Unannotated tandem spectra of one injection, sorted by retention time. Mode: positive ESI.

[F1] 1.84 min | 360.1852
#M/Z,Relative [%]
105.034,24
107.090,7
149.070,5
163.075,100
164.075,16
169.018,7
183.102,7
215.022,3
258.035,7
273.042,8
273.133,7
293.006,4
342.090,8
343.105,5

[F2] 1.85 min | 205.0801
#M/Z,Relative [%]
169.083,19
177.074,23
205.084,100

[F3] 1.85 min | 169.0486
#M/Z,Relative [%]
123.079,19
141.055,43
151.071,14
169.045,100

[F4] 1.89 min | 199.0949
#M/Z,Relative [%]
91.057,16
105.028,14
121.065,14
160.986,18
165.093,19
181.064,29
199.092,100

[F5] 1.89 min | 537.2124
#M/Z,Relative [%]
223.094,4
225.116,11
325.206,4
337.003,6
337.105,100
338.110,16
339.215,3
535.160,4
535.197,3

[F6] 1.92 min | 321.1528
#M/Z,Relative [%]
167.056,3
196.986,8
292.056,6
303.139,31
304.102,4
304.148,7
304.182,5
305.061,6
305.710,2
319.219,7
321.152,100

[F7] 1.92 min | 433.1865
#M/Z,Relative [%]
153.063,6
176.102,7
181.009,6
181.037,8
191.017,7
223.082,19
224.090,8
226.127,5
233.030,14
233.079,100
234.080,22
243.063,9
252.080,5
255.038,5
266.143,6
267.114,7
315.121,4
317.103,5
331.210,4
363.129,7
405.165,4
409.054,5

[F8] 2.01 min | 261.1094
#M/Z,Relative [%]
195.178,63
222.072,93
227.151,66
242.065,59
245.136,66
251.080,100
257.072,71
259.007,54

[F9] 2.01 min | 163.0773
#M/Z,Relative [%]
85.025,4
105.019,13
105.042,17
120.936,5
163.075,100

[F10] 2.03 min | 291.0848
#M/Z,Relative [%]
99.049,10
105.029,13
109.096,15
111.085,12
123.013,14
123.042,54
127.034,15
139.007,16
139.031,100
147.049,21
165.056,41
166.048,17
169.041,12
179.072,22
180.022,14
189.042,26
205.086,9
259.055,15
259.102,14
273.086,23
274.086,10
274.136,11

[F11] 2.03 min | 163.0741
#M/Z,Relative [%]
105.029,100
144.052,42
149.055,43

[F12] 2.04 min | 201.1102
#M/Z,Relative [%]
93.060,57
96.053,24
99.045,100
119.078,62
157.080,57
167.073,73
167.103,93
182.050,60
183.068,77
183.098,53
183.136,55
185.082,36

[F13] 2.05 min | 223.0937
#M/Z,Relative [%]
89.060,12
140.987,11
169.040,9
176.077,9
199.023,3
207.056,10
223.094,100

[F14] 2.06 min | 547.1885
#M/Z,Relative [%]
233.080,21
337.103,100
338.112,21
339.109,3

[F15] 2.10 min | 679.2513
#M/Z,Relative [%]
337.104,68
338.093,12
365.053,5
365.132,100
366.140,28
367.139,5

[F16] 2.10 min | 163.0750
#M/Z,Relative [%]
93.062,9
105.038,15
107.045,9
137.054,12
144.984,2
163.073,100

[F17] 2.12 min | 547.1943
#M/Z,Relative [%]
233.078,16
337.103,100
338.098,16
365.139,3

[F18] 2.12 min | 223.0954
#M/Z,Relative [%]
99.036,8
223.093,100

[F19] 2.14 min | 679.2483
#M/Z,Relative [%]
337.102,57
338.100,15
365.134,100
366.135,21
367.130,5

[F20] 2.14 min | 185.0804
#M/Z,Relative [%]
85.029,15
95.086,9
97.985,16
107.081,15
125.055,9
153.053,19
154.051,15
154.069,11
157.093,11
185.077,100

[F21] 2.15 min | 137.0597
#M/Z,Relative [%]
97.067,14
137.061,100

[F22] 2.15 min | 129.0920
#M/Z,Relative [%]
111.074,42
129.092,100

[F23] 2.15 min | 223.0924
#M/Z,Relative [%]
99.038,14
145.100,4
150.088,9
165.066,17
167.069,8
179.116,14
182.987,8
187.132,13
223.091,100

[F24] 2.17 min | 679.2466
#M/Z,Relative [%]
337.104,68
338.107,9
365.134,100
366.138,25
367.135,4

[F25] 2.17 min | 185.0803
#M/Z,Relative [%]
110.040,10
127.075,5
138.037,6
153.057,34
154.057,21
161.965,10
167.075,11
168.095,14
169.128,7
169.844,11
177.991,4
185.083,100

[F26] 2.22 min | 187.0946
#M/Z,Relative [%]
81.058,26
122.099,12
123.083,42
124.086,18
141.081,15
143.106,17
145.082,15
151.045,14
151.076,44
152.079,12
155.036,15
169.081,68
173.122,16
187.094,100

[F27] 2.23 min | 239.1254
#M/Z,Relative [%]
105.028,62
117.066,19
163.075,100
164.080,64
175.071,27
193.062,18
195.114,29
205.085,31
206.096,33
220.145,35
221.131,31
222.115,35
223.093,41

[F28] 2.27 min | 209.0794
#M/Z,Relative [%]
99.037,27
103.055,17
105.032,46
109.060,19
140.045,20
149.042,25
149.062,100
151.013,10
158.979,22
159.060,26
166.062,17
173.067,25
173.097,17
178.041,24
190.120,17
191.023,25
191.099,23
193.111,6
194.060,58
194.791,28

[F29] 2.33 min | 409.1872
#M/Z,Relative [%]
109.020,4
164.074,4
219.137,3
233.080,4
240.145,3
241.128,3
246.129,5
247.088,4
261.095,4
263.085,3
267.106,3
291.052,3
303.107,3
319.159,4
339.210,4
363.223,4
391.191,13
392.180,4
407.152,4
407.180,4
407.202,4
409.181,100

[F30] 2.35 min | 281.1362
#M/Z,Relative [%]
95.078,44
97.060,48
105.027,48
133.091,39
175.149,45
177.165,100
179.105,46
194.124,39
195.170,50
199.150,39
211.166,39
216.092,40
227.086,36
227.199,68
247.127,36
247.221,53
252.211,37
263.131,79
263.202,56
265.112,56
265.138,40
265.243,37

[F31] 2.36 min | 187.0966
#M/Z,Relative [%]
105.071,13
113.078,8
117.094,18
121.021,11
123.079,29
124.119,16
141.096,9
151.078,15
165.106,12
169.077,13
187.093,100

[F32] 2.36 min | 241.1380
#M/Z,Relative [%]
109.092,6
121.090,8
137.093,9
141.079,8
143.105,6
145.148,5
164.080,8
167.074,15
171.055,10
177.072,8
178.092,7
181.068,9
183.032,6
197.156,7
201.183,12
207.049,6
207.134,9
223.092,7
223.135,6
225.112,10
239.090,8
241.134,100

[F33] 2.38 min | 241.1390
#M/Z,Relative [%]
99.042,7
108.045,8
135.083,8
153.166,6
161.098,5
163.017,11
164.071,9
179.169,7
189.128,7
195.104,7
207.137,7
223.097,4
239.037,5
241.139,100

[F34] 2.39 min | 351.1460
#M/Z,Relative [%]
105.024,18
195.079,15
209.082,9
217.080,16
224.078,8
227.063,13
227.104,14
228.077,12
255.116,13
279.152,14
283.097,12
283.115,11
289.139,9
303.090,9
313.165,11
315.123,36
331.060,8
333.109,16
334.110,19
335.153,14
349.123,25
349.187,100

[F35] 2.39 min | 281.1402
#M/Z,Relative [%]
95.086,64
97.067,42
97.097,57
105.028,43
156.136,46
177.159,80
179.091,54
195.183,39
196.998,41
205.040,46
219.104,38
226.045,39
241.061,39
244.096,43
251.132,46
259.018,60
261.062,40
262.113,53
264.257,43
265.149,83
279.074,42
279.104,100

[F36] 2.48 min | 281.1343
#M/Z,Relative [%]
109.096,5
123.082,5
149.065,5
150.061,5
158.983,5
181.159,3
205.176,4
207.177,5
215.019,3
221.024,3
227.203,4
247.248,8
251.119,10
257.058,4
262.156,5
263.067,5
265.145,15
265.173,6
279.030,5
279.118,4
279.228,4
281.133,100

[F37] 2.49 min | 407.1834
#M/Z,Relative [%]
143.089,22
153.053,16
173.133,29
217.090,29
227.055,21
233.073,16
243.071,23
249.052,21
249.114,100
250.060,21
265.102,27
278.128,24
310.105,23
321.217,23
339.154,20
345.012,19
347.159,32
357.219,22
363.148,16
373.118,19
377.094,18
407.189,56

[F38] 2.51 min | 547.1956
#M/Z,Relative [%]
169.089,4
233.081,18
234.064,4
247.057,3
270.143,3
289.026,3
313.167,3
337.103,100
338.106,25
339.090,3
365.109,3
369.080,3
545.193,3

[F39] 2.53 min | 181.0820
#M/Z,Relative [%]
105.035,9
119.083,9
125.053,3
126.099,9
158.966,9
159.952,9
160.865,4
163.062,12
163.150,9
181.082,100

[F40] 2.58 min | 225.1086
#M/Z,Relative [%]
99.053,23
101.062,8
105.037,48
108.086,22
124.002,6
127.106,17
128.978,11
149.094,14
151.099,24
166.085,7
169.081,16
179.117,4
185.112,14
188.089,18
196.041,20
207.079,20
209.105,20
209.150,17
225.109,100

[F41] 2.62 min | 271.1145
#M/Z,Relative [%]
109.887,25
137.102,25
141.088,23
150.064,20
161.031,19
165.038,19
175.097,23
183.072,18
193.127,25
195.103,29
205.121,22
214.063,22
228.067,35
231.139,21
235.116,29
235.139,23
246.963,28
247.016,100
251.005,23
253.145,57
265.037,29
267.069,18

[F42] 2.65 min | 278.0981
#M/Z,Relative [%]
105.036,29
133.100,16
139.081,21
153.052,25
163.074,20
173.044,17
179.177,16
196.997,20
197.014,19
203.061,14
204.043,14
207.141,15
220.022,18
230.920,23
246.062,20
259.094,16
260.095,18
261.085,16
262.067,34
263.069,28
263.127,16
278.098,100

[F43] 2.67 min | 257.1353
#M/Z,Relative [%]
95.080,5
97.071,7
105.026,6
111.081,5
133.000,4
147.077,5
177.166,5
181.041,5
186.094,5
193.082,4
193.099,6
199.139,5
205.077,4
215.030,13
234.054,5
237.218,5
239.127,6
239.146,5
240.135,3
252.045,4
252.916,5
257.136,100

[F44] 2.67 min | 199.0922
#M/Z,Relative [%]
100.966,11
139.109,10
140.065,10
168.065,19
176.970,12
182.090,12
183.133,9
197.149,4
199.093,100

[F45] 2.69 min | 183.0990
#M/Z,Relative [%]
95.077,11
119.079,7
123.120,6
136.080,6
141.985,7
165.096,9
177.925,6
183.097,100

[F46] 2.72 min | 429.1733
#M/Z,Relative [%]
123.076,8
125.029,8
133.042,8
147.081,8
167.056,9
173.052,9
173.102,15
174.079,9
179.047,12
192.077,8
201.105,10
219.097,14
221.055,9
221.118,16
233.081,23
233.113,29
234.121,28
249.117,8
251.125,100
252.128,16
269.138,9
427.184,9

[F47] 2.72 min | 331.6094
#M/Z,Relative [%]
96.058,8
98.975,20
121.016,9
139.117,9
149.059,100
159.000,15
162.043,9
167.069,26
172.048,10
173.100,9
177.002,11
187.073,14
204.070,10
205.074,9
239.225,8
249.098,20
294.123,9
295.099,10
313.062,9
313.192,9
329.116,14
329.150,9

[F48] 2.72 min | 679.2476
#M/Z,Relative [%]
337.103,49
338.111,8
339.113,4
365.134,100
366.139,21
367.149,6
367.181,3
519.153,3

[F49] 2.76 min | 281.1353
#M/Z,Relative [%]
85.058,44
87.048,43
119.047,46
124.048,39
139.040,83
141.065,59
142.999,46
160.996,45
163.135,38
165.060,60
165.087,64
167.069,36
177.094,57
189.170,41
225.080,36
227.131,49
263.131,39
263.234,100
265.155,48
265.259,36
273.135,46
279.245,40

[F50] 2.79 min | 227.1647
#M/Z,Relative [%]
97.069,48
98.039,38
98.063,39
109.070,34
116.073,46
127.070,29
135.089,41
149.057,58
149.095,54
162.095,25
164.112,30
167.061,26
181.093,27
181.133,47
186.960,40
191.097,28
191.144,97
207.113,25
209.125,94
209.149,100
210.125,33
210.152,32

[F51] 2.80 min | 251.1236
#M/Z,Relative [%]
115.050,10
125.075,6
157.109,4
167.108,8
169.119,8
177.090,6
179.105,3
190.125,3
217.212,6
219.092,6
234.104,8
235.035,5
235.119,9
249.100,6
251.127,100

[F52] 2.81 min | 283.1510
#M/Z,Relative [%]
99.048,11
105.031,12
105.069,19
111.087,16
115.115,12
123.039,24
135.083,20
141.046,12
171.136,16
173.079,13
177.149,12
183.098,12
196.979,14
205.129,15
225.072,25
247.137,13
247.238,23
265.054,15
265.134,21
265.245,28
281.143,21
283.154,100

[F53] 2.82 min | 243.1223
#M/Z,Relative [%]
97.051,29
109.029,27
121.027,41
123.083,28
125.106,29
144.089,22
153.085,32
162.128,29
178.098,23
179.104,49
179.144,21
181.128,24
183.101,100
195.087,27
198.028,23
207.109,20
207.136,41
209.103,39
209.159,30
226.188,34
231.071,21
241.105,21

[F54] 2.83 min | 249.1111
#M/Z,Relative [%]
93.069,8
159.076,14
160.034,12
162.052,7
172.077,6
174.073,7
184.033,6
187.075,8
188.041,7
191.110,7
195.104,7
203.022,7
204.083,19
213.127,6
215.017,16
219.106,7
221.107,10
231.118,5
232.110,8
233.107,8
238.040,7
249.109,100

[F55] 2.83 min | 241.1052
#M/Z,Relative [%]
95.084,19
99.042,29
105.022,16
125.087,23
129.058,22
143.107,100
147.081,23
168.116,33
179.100,36
183.101,51
191.939,11
207.087,18
207.140,21
213.125,32
215.090,30
217.067,31
223.089,25
223.123,21
225.089,17
238.944,15
239.063,19
239.278,7

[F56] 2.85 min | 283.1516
#M/Z,Relative [%]
95.084,12
112.084,21
123.021,20
123.042,12
139.102,15
153.030,13
161.131,12
167.065,12
181.020,18
181.051,55
213.174,11
218.985,14
219.018,18
237.023,29
251.081,11
260.002,10
265.132,22
265.245,12
266.149,10
266.254,16
281.143,17
283.149,100

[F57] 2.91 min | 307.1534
#M/Z,Relative [%]
115.076,79
127.039,42
143.105,48
145.049,100
164.076,56
173.097,44
181.017,44
181.048,86
189.076,45
205.077,35
209.137,62
214.995,46
252.083,44
267.063,44
271.074,38
289.142,64
291.086,32
291.152,87
299.010,36
302.048,76
305.145,38
305.229,32

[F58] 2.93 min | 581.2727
#M/Z,Relative [%]
267.100,5
267.156,100
268.162,22
337.105,19
338.109,6

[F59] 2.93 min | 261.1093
#M/Z,Relative [%]
123.085,29
127.042,23
127.069,25
127.093,17
145.062,30
169.063,22
179.097,34
181.045,22
183.139,23
197.119,42
206.081,19
209.143,23
212.064,34
215.128,41
225.112,17
225.129,20
227.163,100
241.082,25
243.087,20
243.123,21
245.138,25
248.076,20

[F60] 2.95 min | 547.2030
#M/Z,Relative [%]
95.027,7
137.054,5
147.103,5
181.055,7
183.055,5
202.103,5
209.063,7
211.013,5
233.070,10
267.107,5
267.158,12
303.111,10
305.114,6
319.134,7
337.041,6
337.102,100
338.107,8
399.178,7
538.485,8
544.287,5
545.133,7
545.212,10

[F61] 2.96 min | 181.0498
#M/Z,Relative [%]
97.067,16
121.102,14
141.966,12
157.979,13
159.974,14
176.975,7
181.052,100

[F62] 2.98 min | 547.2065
#M/Z,Relative [%]
233.075,3
245.066,8
267.155,4
285.128,100
286.137,10
319.101,4
337.104,46
338.105,6
545.255,6
547.213,19

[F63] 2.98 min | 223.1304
#M/Z,Relative [%]
143.104,17
161.104,9
163.117,8
167.033,11
171.077,6
179.069,13
207.056,10
207.126,3
208.026,11
223.130,100

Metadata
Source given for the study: environmental samples
Mass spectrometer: maXis
Sample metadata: setting: semi-arid steppe facility; material: soil swab near human cadaver; method: reverse phase C18, positive ESI, maXis II; treatment: cadaver decomposition
Project: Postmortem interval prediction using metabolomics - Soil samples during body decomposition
